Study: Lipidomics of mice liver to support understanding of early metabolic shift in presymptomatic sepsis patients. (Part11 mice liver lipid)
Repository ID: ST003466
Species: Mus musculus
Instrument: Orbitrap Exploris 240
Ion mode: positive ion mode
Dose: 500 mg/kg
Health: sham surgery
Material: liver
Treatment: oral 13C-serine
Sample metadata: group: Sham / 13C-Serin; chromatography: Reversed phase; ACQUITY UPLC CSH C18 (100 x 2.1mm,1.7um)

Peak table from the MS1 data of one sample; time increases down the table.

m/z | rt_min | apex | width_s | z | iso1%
944.540 | 9.47 | 7.0e5 | 9 | - | -
806.569 | 9.47 | 6.3e5 | 9 | 1 | 69
846.310 | 9.47 | 4.3e5 | 10 | - | -
804.487 | 9.47 | 2.9e5 | 9 | - | -
337.274 | 9.47 | 2.8e5 | 9 | - | -
829.559 | 9.47 | 2.7e5 | 9 | - | -
616.464 | 9.47 | 2.2e5 | 10 | - | -
388.254 | 9.47 | 2.2e5 | 11 | - | -
813.551 | 9.48 | 4.6e5 | 9 | 2 | 80
482.405 | 9.48 | 2.9e5 | 6 | - | -
804.622 | 9.48 | 2.4e5 | 8 | - | -
242.121 | 9.48 | 1.9e5 | 11 | - | -
820.641 | 9.48 | 1.5e5 | 3 | - | -
232.928 | 9.48 | 1.4e5 | 10 | - | -
844.537 | 9.49 | 1.5e6 | 12 | - | -
203.086 | 9.49 | 6.0e5 | 13 | - | -
820.586 | 9.49 | 5.9e5 | 9 | - | -
880.534 | 9.49 | 5.1e5 | 11 | - | -
847.309 | 9.49 | 4.2e5 | 11 | 1 | 76
847.545 | 9.49 | 4.1e5 | 10 | - | -
927.248 | 9.49 | 3.1e5 | 9 | - | -
840.528 | 9.50 | 5.0e5 | 11 | - | -
945.545 | 9.50 | 3.7e5 | 10 | - | -
438.379 | 9.50 | 2.8e5 | 9 | - | -
707.477 | 9.50 | 2.3e5 | 11 | - | -
954.280 | 9.50 | 1.9e5 | 6 | - | -
981.518 | 9.50 | 1.9e5 | 9 | - | -
632.524 | 9.51 | 2.9e5 | 9 | - | -
227.176 | 9.51 | 1.9e5 | 2 | - | -
834.678 | 9.51 | 1.5e5 | 5 | - | -
239.149 | 9.51 | 1.4e5 | 9 | - | -
896.184 | 9.52 | 7.5e5 | 9 | 1 | 53
849.311 | 9.52 | 1.5e5 | 5 | - | -
690.263 | 9.53 | 2.6e5 | 5 | - | -
723.569 | 9.53 | 1.7e5 | 5 | - | -
874.344 | 9.53 | 1.3e5 | 4 | - | -
922.215 | 9.54 | 2.3e5 | 7 | 1 | 71
350.893 | 9.54 | 2.3e5 | 9 | - | -
929.247 | 9.54 | 2.0e5 | 6 | - | -
350.254 | 9.55 | 2.2e5 | 13 | - | -
